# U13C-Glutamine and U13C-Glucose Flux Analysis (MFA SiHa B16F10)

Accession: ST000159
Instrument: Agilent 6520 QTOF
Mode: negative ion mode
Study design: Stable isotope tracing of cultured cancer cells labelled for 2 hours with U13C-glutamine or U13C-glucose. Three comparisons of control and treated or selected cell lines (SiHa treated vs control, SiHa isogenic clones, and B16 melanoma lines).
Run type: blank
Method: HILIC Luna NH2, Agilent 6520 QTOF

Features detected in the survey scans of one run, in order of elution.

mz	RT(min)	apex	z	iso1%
347.100	12.06	8.5e2	-	-
289.063	12.07	1.3e3	-	-
388.135	12.07	8.8e2	-	-
334.138	12.07	8.8e2	-	-
276.050	12.07	8.1e2	-	-
248.046	12.07	7.6e2	-	-
637.205	12.07	7.4e2	-	-
635.210	12.16	1.1e3	-	-
288.070	12.16	9.1e2	-	-
473.284	12.16	8.7e2	-	-
250.070	12.16	8.5e2	-	-
880.022	12.17	1.4e3	-	-
254.906	12.17	9.2e2	-	-
146.028	12.21	1.2e3	-	-
258.918	12.24	9.8e2	-	-
198.962	12.29	9.6e2	-	-
361.188	12.31	9.1e2	-	-
196.994	12.31	7.7e2	-	-
176.930	12.32	1.1e3	-	-
442.129	12.32	8.6e2	-	-
235.181	12.34	1.4e3	-	-
138.941	12.36	1.3e3	-	-
489.286	12.36	7.6e2	-	-
98.952	12.39	1.5e3	-	-
448.266	12.39	7.6e2	-	-
330.082	12.42	7.9e2	-	-
214.918	12.42	7.6e2	-	-
257.043	12.42	7.4e2	-	-
329.090	12.44	8.1e2	-	-
449.284	12.46	8.1e2	-	-
314.928	12.46	7.6e2	-	-
122.967	12.47	1.6e3	-	-
288.065	12.47	8.9e2	-	-
433.288	12.51	1.1e3	-	-
201.025	12.52	1.2e3	-	-
465.160	12.52	8.8e2	-	-
196.994	12.54	8.9e2	-	-
204.913	12.54	7.8e2	-	-
188.939	12.56	1.5e3	-	-
198.964	12.56	9.3e2	-	-
